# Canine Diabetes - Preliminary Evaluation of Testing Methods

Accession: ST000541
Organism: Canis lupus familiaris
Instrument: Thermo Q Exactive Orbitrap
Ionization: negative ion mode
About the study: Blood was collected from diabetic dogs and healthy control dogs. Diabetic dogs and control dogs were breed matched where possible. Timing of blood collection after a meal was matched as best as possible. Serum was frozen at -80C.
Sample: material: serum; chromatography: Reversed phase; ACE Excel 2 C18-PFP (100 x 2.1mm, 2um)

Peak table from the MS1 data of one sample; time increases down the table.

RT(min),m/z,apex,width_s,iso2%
14.64,191.057,3.3e4,18,-
14.64,178.842,3.2e4,12,-
14.65,708.280,1.3e5,10,22
14.65,638.298,1.0e5,7,-
14.65,205.937,7.9e4,6,-
14.65,668.289,7.7e4,7,-
14.65,740.218,5.7e4,10,-
14.65,171.067,4.1e4,17,-
14.65,194.974,3.4e4,4,-
14.68,208.054,4.3e4,167,-
14.69,466.330,3.5e4,4,-
14.69,741.219,3.3e4,10,-
14.72,299.259,9.4e4,4,-
14.75,594.378,1.4e5,5,-
14.75,464.315,4.9e4,4,-
14.76,102.949,3.6e4,36,-
14.79,108.020,3.6e4,20,-
14.80,339.200,1.4e5,24,-
14.80,112.999,9.6e4,20,-
14.80,903.524,5.5e4,55,-
14.80,881.611,4.9e4,78,-
14.80,269.212,3.4e4,3,-
14.81,240.059,1.2e5,4,-
14.81,853.580,7.8e4,48,-
14.81,509.124,7.2e4,84,-
14.81,223.028,6.9e4,4,-
14.81,241.056,6.6e4,4,-
14.81,507.122,5.0e4,3,-
14.83,805.578,1.5e5,55,-
14.84,874.491,1.3e5,52,-
14.84,117.060,6.5e4,6,-
14.84,900.506,5.2e4,58,-
14.84,792.532,4.6e4,37,-
14.86,743.543,4.0e4,33,-
14.87,98.939,2.0e5,30,-
14.87,116.895,1.4e5,10,-
14.87,116.795,7.3e4,6,-
14.88,636.391,1.9e5,4,-
14.88,876.501,6.5e4,47,-
14.88,538.127,5.8e4,47,-
14.88,299.259,4.6e4,4,-
14.90,199.851,9.9e4,100,-
14.90,257.858,4.7e4,90,-
14.90,840.582,3.9e4,17,-
14.91,804.573,3.8e5,54,-
14.91,852.576,1.5e5,53,-
14.91,870.547,6.0e4,44,-
14.91,882.619,4.6e4,38,-
14.92,742.540,8.5e4,39,-
14.95,828.576,3.5e5,61,-
14.95,297.243,6.5e4,4,-
14.96,249.149,6.0e4,3,-
14.98,554.383,4.0e4,8,-
14.98,820.562,3.7e4,38,-
14.98,258.916,3.6e4,49,-
14.99,197.808,9.2e4,59,-
14.99,195.811,8.7e4,19,-
15.03,108.020,4.9e4,6,-
15.03,90.009,4.7e4,5,-
15.03,199.805,3.8e4,33,-
15.03,134.072,3.7e4,4,-
15.03,186.079,3.6e4,6,-
15.03,159.067,3.6e4,4,-
15.03,147.067,3.6e4,3,-
15.07,878.592,1.1e5,139,-
15.07,885.551,4.5e4,51,-
15.07,299.259,3.8e4,5,-
15.07,553.132,3.4e4,28,-
15.09,271.228,1.8e5,3,-
15.09,875.493,8.2e4,48,-
15.09,297.243,7.7e4,6,-
15.09,415.225,6.2e4,24,-
15.10,812.580,3.7e4,46,-
15.13,109.041,3.5e5,26,-
15.13,171.067,8.9e4,6,-
15.13,91.030,8.3e4,25,-
15.13,90.009,7.3e4,4,-
15.13,104.025,6.3e4,3,-
15.13,186.079,6.2e4,6,-
15.13,147.067,6.2e4,6,-
15.13,175.062,6.0e4,6,-
15.13,134.072,5.7e4,3,-
15.13,150.067,5.1e4,7,-
15.13,172.063,4.8e4,12,-
15.13,177.078,4.4e4,4,-
15.13,158.047,4.1e4,5,-
15.13,125.036,4.0e4,13,-
15.13,198.078,3.9e4,4,-
15.13,164.047,3.4e4,5,-
15.13,155.036,3.3e4,6,-
15.13,184.063,3.2e4,5,-
15.14,269.212,6.3e4,3,-
15.15,694.430,7.1e4,11,-
15.17,290.854,4.3e4,62,-
15.22,816.577,4.8e4,57,-
15.24,582.377,6.3e4,6,-
15.24,116.799,4.0e4,20,-
15.25,116.896,1.5e5,7,-
15.25,90.009,8.5e4,2,-
15.25,316.779,4.6e4,85,-
15.25,104.025,4.6e4,7,-
15.25,95.025,3.5e4,6,-
15.25,82.029,3.3e4,7,-
15.32,301.217,7.9e4,4,-
15.36,666.399,1.0e5,10,8
15.40,117.060,8.8e4,19,-
15.40,116.795,6.6e4,13,-
15.40,692.451,3.8e4,5,-
15.43,110.036,1.8e5,88,-
15.43,136.051,1.1e5,10,-
15.43,132.057,1.1e5,5,-
15.43,124.052,9.6e4,18,-
15.43,121.052,8.1e4,17,-
15.43,676.420,6.3e4,6,-
15.43,159.067,5.4e4,4,-
15.43,138.067,4.7e4,10,-
15.43,158.047,4.3e4,4,-
15.43,175.062,4.1e4,3,-
15.43,191.057,3.7e4,14,-
15.43,144.057,3.6e4,4,-
15.43,198.078,3.3e4,3,-
15.44,220.147,6.1e4,3,-
15.44,123.056,5.4e4,7,-
15.44,186.078,4.8e4,4,-
15.44,172.063,4.3e4,4,-
15.45,377.142,8.8e4,3,-
15.47,102.933,1.9e5,200,-
15.47,277.217,1.5e5,3,-
15.47,425.148,8.2e4,4,-
15.48,112.999,8.8e4,20,-
15.49,164.047,3.4e4,3,-
15.51,284.841,3.8e4,82,-
15.52,217.854,3.0e5,138,-
15.52,212.911,1.3e5,90,-
15.53,99.925,3.2e5,93,-
15.55,200.859,4.7e4,91,-
15.56,150.916,6.1e4,158,-
15.61,90.009,7.9e4,5,-
15.61,104.025,5.1e4,3,-
15.61,186.078,4.4e4,9,-
15.61,150.067,3.8e4,10,-
15.61,193.932,3.2e4,22,-
15.63,116.895,1.6e5,79,-
15.63,214.859,1.4e5,138,-
15.63,734.424,4.0e4,4,-
15.63,161.914,3.9e4,51,-
15.65,175.062,3.3e4,6,-
15.67,313.078,2.6e5,6,17
15.67,240.060,1.2e5,4,-
15.67,581.140,7.9e4,4,-
15.67,241.056,7.4e4,5,-
15.67,223.028,7.1e4,4,-
15.67,582.141,5.0e4,3,-
15.67,692.414,3.6e4,12,-
15.67,583.139,3.4e4,2,-
15.70,153.868,1.9e5,85,-
15.71,155.866,1.4e5,72,-
15.71,318.779,5.4e4,86,-
15.71,157.863,3.5e4,7,-
15.73,327.233,3.7e5,3,-
15.73,324.834,3.8e4,23,-
15.73,299.919,3.2e4,15,-
15.75,257.845,1.2e5,132,-
15.75,185.916,9.6e4,137,-
15.75,254.852,6.0e4,115,-
15.75,116.798,4.6e4,4,-
15.76,256.846,4.7e5,134,-
15.76,220.849,1.4e5,90,-
15.76,286.841,9.4e4,79,-
15.79,137.892,2.7e5,43,-
15.79,327.127,6.3e4,3,-
15.79,375.132,5.9e4,3,-
15.79,196.902,4.4e4,26,-
15.79,180.840,3.4e4,32,-
15.80,194.906,2.5e5,110,-
15.80,83.930,3.4e4,13,-
15.82,132.900,3.8e5,41,-
15.82,138.890,1.4e5,70,-
15.84,205.966,1.6e5,36,-
15.84,175.062,3.8e4,5,-
15.84,135.031,3.2e4,22,-
15.85,198.897,4.7e4,41,-
15.87,218.853,4.3e5,91,-
15.87,174.863,1.3e5,91,-
15.88,262.911,6.5e4,87,-
15.88,328.904,6.5e4,54,-
15.88,90.009,6.3e4,6,-
15.88,104.025,5.2e4,5,-
15.88,264.859,4.1e4,69,-
15.88,150.934,3.6e4,49,-
15.88,340.859,3.3e4,26,-
15.89,117.061,9.8e4,6,-
15.92,353.142,1.5e5,4,-
15.92,401.147,1.4e5,4,38
15.92,253.217,1.0e5,4,-
15.92,695.427,3.7e4,3,-
15.95,116.963,1.4e5,18,-
15.95,118.923,1.1e5,18,-
15.97,403.158,2.9e5,4,-
15.97,371.220,2.1e5,4,-
